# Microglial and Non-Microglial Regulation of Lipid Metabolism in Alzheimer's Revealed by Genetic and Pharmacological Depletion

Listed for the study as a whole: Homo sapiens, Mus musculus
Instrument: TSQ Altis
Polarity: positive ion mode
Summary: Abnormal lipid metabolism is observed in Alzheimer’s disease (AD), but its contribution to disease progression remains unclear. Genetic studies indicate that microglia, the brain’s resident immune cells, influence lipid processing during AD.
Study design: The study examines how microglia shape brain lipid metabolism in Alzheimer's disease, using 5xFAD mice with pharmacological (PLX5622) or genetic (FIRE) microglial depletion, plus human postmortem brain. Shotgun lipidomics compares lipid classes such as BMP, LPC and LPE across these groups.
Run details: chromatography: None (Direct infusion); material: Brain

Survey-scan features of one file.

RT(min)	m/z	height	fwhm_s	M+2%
6.70	856.2	1.5e5	6	-
6.70	923.2	1.5e5	17	-
6.71	676.8	3.0e5	7	-
6.71	909.4	2.9e5	22	-
6.73	886.8	3.3e5	10	-
6.73	990.5	2.7e5	9	-
6.73	820.3	2.7e5	12	-
6.73	915.2	2.2e5	17	-
6.73	950.0	1.8e5	9	-
6.73	687.8	1.7e5	7	-
6.73	974.0	1.7e5	18	-
6.74	960.6	2.6e5	7	-
6.74	832.3	2.5e5	6	-
6.74	675.0	2.0e5	7	-
6.74	961.2	1.3e5	7	-
6.75	773.0	2.4e5	15	-
6.75	972.1	1.7e5	12	-
6.75	968.8	1.3e5	10	-
6.77	898.3	2.8e5	13	-
6.77	826.7	1.6e5	11	-
6.78	659.5	2.6e5	9	-
6.78	678.1	2.4e5	8	-
6.78	831.7	2.1e5	12	-
6.78	649.7	2.0e5	5	-
6.78	843.0	1.8e5	6	-
6.78	887.7	1.6e5	12	-
6.78	887.2	1.3e5	9	-
6.79	861.7	2.2e5	13	-
6.79	648.7	2.0e5	18	-
6.79	715.7	1.8e5	3	-
6.79	936.7	1.7e5	6	-
6.79	978.7	1.6e5	12	-
6.79	912.9	1.6e5	12	-
6.79	980.9	1.1e5	5	-
6.81	629.6	2.3e5	10	-
6.81	687.4	2.3e5	4	-
6.81	617.6	2.3e5	8	-
6.81	915.9	2.0e5	5	-
6.81	976.1	1.3e5	7	-
6.82	745.3	2.2e5	11	-
6.82	873.8	2.0e5	11	-
6.82	936.4	2.0e5	17	-
6.82	924.8	1.6e5	4	-
6.82	751.9	1.3e5	7	-
6.83	846.9	2.9e5	6	-
6.83	660.8	2.4e5	6	-
6.83	837.9	2.0e5	5	-
6.83	990.9	1.6e5	10	-
6.83	920.0	1.4e5	13	-
6.85	939.1	2.1e5	17	-
6.85	942.3	2.0e5	18	-
6.85	862.9	1.8e5	10	-
6.85	880.8	1.4e5	14	-
6.86	614.1	1.8e5	9	-
6.86	914.4	1.7e5	3	-
6.86	877.2	1.5e5	4	-
6.86	887.9	1.4e5	7	-
6.87	670.6	2.6e5	6	-
6.87	965.5	1.5e5	6	-
6.87	934.0	1.3e5	4	-
6.87	732.8	1.2e5	5	-
6.89	836.0	2.0e5	10	-
6.89	878.9	1.8e5	6	-
6.89	897.0	1.6e5	3	-
6.89	829.9	1.4e5	5	-
6.90	832.4	2.5e5	4	-
6.91	925.7	2.8e5	6	-
6.91	868.1	1.6e5	4	-
6.91	955.7	1.3e5	15	-
6.93	964.1	1.8e5	3	-
6.94	708.7	2.4e5	8	-
6.95	928.4	2.4e5	4	-
6.95	958.0	1.6e5	10	-
